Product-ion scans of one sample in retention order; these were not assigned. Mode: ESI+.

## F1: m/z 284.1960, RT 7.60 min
Mass  rel_int
107.0818  24.4
107.0880  68.9
124.1109  45.2
134.0228  23.5
152.1096  100.0
154.0670  27.7
156.0848  26.5
167.0951  40.4
203.1519  24.7
266.1955  36.7

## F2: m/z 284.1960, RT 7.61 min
Mass  rel_int
69.0741  40.6
91.0592  28.9
100.1131  33.8
135.0220  31.7
152.1037  54.4
152.1117  100.0
154.0946  37.9
197.1342  51.0
224.1550  41.3
266.1694  46.8

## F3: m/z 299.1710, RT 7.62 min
Mass  rel_int
145.1016  100.0
146.1044  7.3

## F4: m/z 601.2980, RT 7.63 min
Mass  rel_int
101.0604  35.6
171.0652  10.5
215.0958  15.6
217.1420  12.8
221.1299  12.0
395.1902  13.6
400.2274  11.0
505.2799  10.7
572.2866  16.9
601.2972  100.0

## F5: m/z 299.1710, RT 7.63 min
Mass  rel_int
131.0864  4.8
145.1012  100.0
146.1049  7.4

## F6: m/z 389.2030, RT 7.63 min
Mass  rel_int
116.0922  34.7
128.0469  39.5
185.0048  39.5
245.0893  32.3
291.1629  26.6
308.2038  31.5
349.1441  41.9
349.1984  29.8
353.2133  33.1
371.2188  100.0

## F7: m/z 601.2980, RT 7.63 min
Mass  rel_int
101.0577  12.0
111.0079  5.4
114.0994  6.3
159.0997  5.8
351.3214  13.0
392.2809  6.0
519.1298  6.4
572.3022  12.4
592.8158  11.4
601.3069  100.0

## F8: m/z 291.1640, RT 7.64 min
Mass  rel_int
100.1154  39.4
109.1006  46.5
161.0972  59.2
164.1114  77.5
165.1266  52.1
167.0054  57.7
168.9184  100.0
209.0847  46.5
245.1085  50.7
246.1224  47.9

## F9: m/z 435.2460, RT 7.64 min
Mass  rel_int
221.0932  47.7
231.1018  36.0
236.0037  36.0
347.1863  43.6
354.2266  46.5
394.2285  43.0
395.0853  39.5
395.1282  62.8
395.2075  100.0
417.2418  47.7

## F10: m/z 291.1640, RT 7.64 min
Mass  rel_int
149.0993  67.3
159.1188  43.6
164.0695  100.0
169.0662  45.5
178.0697  63.6
192.0986  43.6
206.0956  49.1
211.0671  43.6
220.1134  83.6
263.1312  70.9

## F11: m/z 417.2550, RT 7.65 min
Mass  rel_int
141.0733  58.7
148.0886  55.2
222.2017  56.9
263.1128  56.9
274.8871  75.9
290.1472  69.0
315.1992  69.0
368.9906  58.7
376.2159  100.0
376.2369  56.9

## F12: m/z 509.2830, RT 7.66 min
Mass  rel_int
98.0345  72.8
104.1154  94.1
169.0296  58.6
265.1227  100.0
302.2141  49.7
312.9464  62.2
399.1752  85.2
480.2823  58.6
487.7765  51.5
490.2236  55.0

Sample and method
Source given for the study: cover crops
Preparation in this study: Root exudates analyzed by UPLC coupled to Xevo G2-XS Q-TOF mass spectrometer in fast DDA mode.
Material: root exudate
Title: CoverCrop RootExudates LCMS/MS DDA
Keywords: cover crops
Accession: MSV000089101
